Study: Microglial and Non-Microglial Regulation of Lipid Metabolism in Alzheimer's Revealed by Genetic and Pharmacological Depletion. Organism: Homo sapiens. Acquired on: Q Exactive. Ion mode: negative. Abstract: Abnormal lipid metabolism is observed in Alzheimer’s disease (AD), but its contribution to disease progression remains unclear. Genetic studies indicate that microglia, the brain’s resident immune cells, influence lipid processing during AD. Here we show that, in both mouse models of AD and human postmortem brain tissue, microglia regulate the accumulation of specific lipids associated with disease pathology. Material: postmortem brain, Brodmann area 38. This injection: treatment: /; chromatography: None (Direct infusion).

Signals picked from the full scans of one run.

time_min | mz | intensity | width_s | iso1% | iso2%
0.70 | 876.616 | 1.3e5 | 30 | - | -
0.70 | 577.436 | 1.2e5 | 12 | 36 | -
0.70 | 593.868 | 1.2e5 | 3 | - | -
0.70 | 772.521 | 1.1e5 | 7 | - | -
0.70 | 567.530 | 1.1e5 | 7 | - | -
0.70 | 607.467 | 1.1e5 | 7 | - | -
0.70 | 715.468 | 9.6e4 | 7 | - | -
0.70 | 583.468 | 9.4e4 | 6 | - | -
0.70 | 796.508 | 9.3e4 | 3 | - | -
0.70 | 684.581 | 9.3e4 | 7 | - | -
0.70 | 901.537 | 8.9e4 | 10 | - | -
0.71 | 826.509 | 1.2e5 | 7 | - | -
0.71 | 918.655 | 1.0e5 | 26 | - | -
0.72 | 748.479 | 3.8e5 | 6 | - | -
0.72 | 792.539 | 1.0e5 | 8 | - | -
0.72 | 802.509 | 8.7e4 | 13 | - | -
0.74 | 850.546 | 2.4e5 | 33 | 52 | -
0.74 | 893.614 | 2.1e5 | 14 | - | -
0.74 | 900.616 | 1.8e5 | 5 | - | -
0.74 | 887.602 | 1.7e5 | 7 | - | -
0.74 | 834.480 | 1.6e5 | 41 | - | -
0.74 | 794.526 | 1.5e5 | 5 | - | -
0.74 | 683.588 | 1.4e5 | 6 | - | -
0.74 | 594.374 | 1.4e5 | 6 | - | -
0.74 | 866.496 | 1.2e5 | 4 | - | -
0.74 | 699.974 | 1.1e5 | 7 | 56 | -
0.74 | 892.637 | 8.8e4 | 7 | - | -
0.74 | 785.510 | 8.8e4 | 7 | - | -
0.74 | 893.530 | 8.6e4 | 7 | - | -
0.74 | 614.752 | 8.0e4 | 7 | - | -
0.75 | 920.642 | 3.0e5 | 18 | - | -
0.75 | 798.531 | 1.8e5 | 7 | - | -
0.75 | 769.496 | 1.7e5 | 7 | 45 | -
0.75 | 786.559 | 1.5e5 | 21 | - | -
0.75 | 758.491 | 1.4e5 | 7 | - | -
0.75 | 792.547 | 1.3e5 | 5 | - | -
0.75 | 603.507 | 1.3e5 | 13 | - | -
0.75 | 765.561 | 1.2e5 | 10 | 45 | -
0.75 | 915.634 | 1.1e5 | 6 | - | -
0.75 | 618.875 | 1.0e5 | 6 | - | -
0.75 | 934.657 | 9.5e4 | 7 | 63 | -
0.75 | 564.275 | 9.4e4 | 5 | - | -
0.75 | 728.553 | 9.3e4 | 6 | - | -
0.75 | 678.463 | 9.2e4 | 2 | - | -
0.75 | 769.528 | 8.9e4 | 7 | - | -
0.75 | 582.278 | 8.1e4 | 6 | - | -
0.77 | 749.526 | 1.5e5 | 12 | - | -
0.77 | 745.496 | 1.5e5 | 19 | - | -
0.77 | 942.800 | 1.2e5 | 5 | - | -
0.77 | 838.585 | 8.3e4 | 17 | - | -
0.78 | 776.552 | 1.6e5 | 8 | - | -
0.81 | 734.966 | 1.4e5 | 21 | - | -
0.81 | 559.468 | 1.2e5 | 16 | - | -
0.81 | 788.575 | 8.1e4 | 6 | - | -
0.81 | 778.530 | 8.0e4 | 9 | - | -
0.84 | 747.472 | 2.4e5 | 5 | - | -
0.84 | 859.524 | 2.2e5 | 12 | - | -
0.84 | 908.633 | 1.5e5 | 4 | - | -
0.84 | 678.459 | 1.4e5 | 14 | - | -
0.84 | 907.526 | 1.2e5 | 4 | - | -
0.84 | 902.596 | 9.5e4 | 6 | - | -
0.84 | 592.860 | 9.2e4 | 28 | - | -
0.84 | 930.626 | 8.7e4 | 21 | - | -
0.85 | 834.563 | 1.0e5 | 14 | 73 | -
0.85 | 885.587 | 9.5e4 | 7 | - | -
0.87 | 678.459 | 1.1e5 | 13 | - | -
0.88 | 822.556 | 1.3e5 | 23 | - | -
0.88 | 826.553 | 1.3e5 | 6 | - | -
0.88 | 605.868 | 1.2e5 | 6 | - | -
0.88 | 609.944 | 7.7e4 | 8 | - | -
0.96 | 711.472 | 2.5e5 | 31 | - | -
0.96 | 761.487 | 1.9e5 | 8 | - | -
0.96 | 792.548 | 1.7e5 | 9 | - | -
0.96 | 752.004 | 1.4e5 | 4 | 66 | -
0.96 | 734.465 | 1.3e5 | 9 | - | -
0.96 | 760.481 | 1.3e5 | 9 | - | -
0.96 | 699.472 | 1.3e5 | 9 | - | -
0.97 | 933.645 | 2.4e5 | 6 | - | -
0.97 | 710.463 | 2.3e5 | 5 | - | -
0.97 | 859.522 | 1.9e5 | 7 | - | -
0.97 | 714.492 | 1.6e5 | 28 | - | -
0.97 | 874.600 | 9.5e4 | 15 | - | -
0.97 | 820.541 | 8.6e4 | 9 | - | -
0.97 | 580.860 | 8.4e4 | 6 | - | -
1.02 | 728.506 | 1.1e5 | 5 | - | -
1.02 | 811.561 | 8.5e4 | 6 | - | -
1.03 | 976.776 | 1.0e5 | 20 | - | -
1.03 | 580.358 | 9.7e4 | 7 | - | -
1.03 | 834.488 | 8.0e4 | 3 | - | -
1.03 | 601.357 | 7.8e4 | 14 | - | -
1.04 | 775.525 | 9.4e4 | 8 | - | -
1.04 | 781.527 | 7.8e4 | 8 | - | -
1.06 | 941.797 | 2.4e5 | 4 | - | -
1.06 | 835.559 | 2.1e5 | 20 | - | -
1.06 | 780.524 | 1.1e5 | 16 | - | -
1.06 | 802.532 | 9.4e4 | 14 | - | -
1.06 | 866.512 | 8.8e4 | 23 | - | -
1.06 | 885.587 | 8.7e4 | 6 | - | -
1.06 | 788.574 | 8.4e4 | 4 | - | -
1.06 | 872.530 | 8.3e4 | 14 | - | -
1.06 | 818.576 | 8.3e4 | 8 | - | -
1.07 | 678.462 | 8.1e4 | 12 | - | -
1.10 | 904.647 | 2.2e5 | 3 | - | -
1.10 | 859.523 | 2.2e5 | 7 | - | -
1.10 | 792.547 | 1.7e5 | 4 | - | -
1.10 | 810.557 | 1.6e5 | 43 | - | -
1.10 | 730.496 | 1.1e5 | 3 | - | -
1.10 | 722.507 | 1.1e5 | 12 | - | -
1.10 | 982.835 | 8.5e4 | 10 | - | -
1.11 | 762.500 | 2.2e5 | 15 | - | -
1.11 | 786.559 | 1.5e5 | 12 | - | -
1.11 | 823.525 | 1.4e5 | 3 | - | -
1.11 | 810.554 | 1.3e5 | 27 | - | -
1.11 | 678.398 | 1.2e5 | 43 | - | -
1.11 | 851.556 | 1.1e5 | 5 | - | -
1.11 | 817.496 | 1.0e5 | 6 | - | -
1.11 | 844.636 | 9.4e4 | 13 | - | -
1.11 | 700.411 | 9.3e4 | 7 | - | -
1.11 | 595.883 | 9.1e4 | 4 | - | -
1.11 | 741.009 | 8.4e4 | 3 | - | -
1.11 | 591.760 | 8.1e4 | 2 | - | -
1.11 | 796.507 | 8.1e4 | 5 | - | -
1.27 | 792.547 | 1.3e5 | 9 | - | -
1.28 | 710.966 | 1.4e5 | 9 | - | -
1.28 | 678.459 | 8.9e4 | 8 | - | -
1.29 | 810.559 | 1.3e5 | 6 | - | -
1.29 | 594.876 | 1.2e5 | 16 | - | -
1.29 | 629.369 | 1.2e5 | 17 | - | -
1.29 | 827.451 | 8.6e4 | 7 | - | -
1.30 | 792.547 | 1.5e5 | 5 | - | -
1.30 | 762.996 | 1.4e5 | 6 | 45 | -
1.30 | 726.365 | 1.3e5 | 12 | - | -
1.30 | 620.915 | 1.2e5 | 14 | - | -
1.30 | 678.398 | 1.0e5 | 12 | - | -
1.30 | 698.966 | 8.4e4 | 16 | - | -
1.31 | 785.510 | 8.8e4 | 8 | - | -
1.33 | 786.559 | 1.2e5 | 13 | - | -
1.34 | 780.524 | 1.0e5 | 4 | - | -
1.34 | 701.525 | 8.2e4 | 10 | - | -
1.38 | 796.507 | 7.8e4 | 21 | - | -
1.42 | 850.546 | 2.3e5 | 10 | - | -
1.42 | 659.544 | 1.4e5 | 7 | 40 | -
1.42 | 678.459 | 1.0e5 | 5 | - | -
1.42 | 794.526 | 9.6e4 | 8 | - | -
1.42 | 870.614 | 7.8e4 | 7 | - | -
1.43 | 792.548 | 1.4e5 | 7 | - | -
1.44 | 711.431 | 1.7e5 | 37 | 30 | -
1.44 | 834.563 | 1.1e5 | 12 | - | -
1.44 | 581.366 | 8.1e4 | 4 | 60 | -
1.50 | 792.547 | 1.4e5 | 7 | - | -
1.54 | 822.573 | 8.9e4 | 17 | - | -
1.56 | 678.459 | 7.9e4 | 4 | - | -
1.57 | 683.588 | 1.2e5 | 6 | - | -
1.57 | 918.826 | 9.7e4 | 14 | - | -
1.57 | 678.398 | 9.6e4 | 17 | - | -
1.57 | 609.483 | 7.7e4 | 5 | - | -
1.58 | 834.480 | 1.3e5 | 24 | - | -
1.60 | 748.480 | 1.8e5 | 8 | - | -
1.61 | 581.366 | 1.3e5 | 6 | - | -
1.61 | 794.526 | 8.2e4 | 7 | 52 | -
1.62 | 792.547 | 1.4e5 | 8 | - | -
1.62 | 617.868 | 9.7e4 | 5 | - | -
1.63 | 722.966 | 1.5e5 | 10 | - | -
1.67 | 780.524 | 9.5e4 | 10 | - | -
1.72 | 581.366 | 1.1e5 | 8 | - | -
1.72 | 698.966 | 1.0e5 | 18 | - | -
1.73 | 802.532 | 8.4e4 | 13 | - | -
1.73 | 879.493 | 8.0e4 | 4 | - | -
1.74 | 810.557 | 1.4e5 | 15 | 61 | -
1.74 | 866.496 | 1.3e5 | 6 | - | -
1.74 | 646.608 | 9.6e4 | 4 | - | -
1.74 | 587.366 | 9.1e4 | 8 | - | -
1.75 | 792.548 | 2.3e5 | 3 | - | -
1.80 | 794.525 | 1.1e5 | 4 | - | -
1.83 | 752.507 | 8.2e4 | 6 | - | -
1.85 | 678.458 | 9.8e4 | 9 | - | -
1.91 | 734.966 | 1.2e5 | 7 | - | -
1.91 | 851.556 | 1.1e5 | 14 | - | -
1.94 | 834.564 | 1.7e5 | 9 | - | -
1.95 | 810.558 | 1.4e5 | 3 | - | -
1.95 | 720.853 | 1.2e5 | 32 | - | -
1.95 | 781.513 | 8.9e4 | 6 | - | -
1.95 | 750.476 | 8.5e4 | 9 | - | -
1.95 | 868.596 | 8.1e4 | 6 | - | -
1.95 | 898.500 | 7.9e4 | 8 | - | -
1.95 | 788.574 | 7.8e4 | 10 | - | -
1.95 | 754.533 | 7.7e4 | 4 | - | -
2.00 | 595.382 | 1.1e5 | 9 | - | -
2.00 | 678.459 | 1.1e5 | 9 | - | -
2.01 | 816.526 | 1.4e5 | 22 | - | -
2.01 | 802.509 | 1.0e5 | 14 | - | -
2.01 | 762.514 | 8.2e4 | 13 | - | -
2.01 | 894.617 | 8.1e4 | 2 | - | -
2.01 | 673.388 | 8.2e4 | 9 | - | -
2.02 | 834.480 | 1.4e5 | 5 | - | -
2.02 | 780.523 | 1.0e5 | 4 | - | -
2.03 | 714.996 | 1.2e5 | 23 | - | -
2.07 | 797.542 | 1.0e5 | 10 | - | -
2.08 | 581.868 | 9.1e4 | 10 | - | -
2.08 | 781.528 | 7.9e4 | 19 | - | -
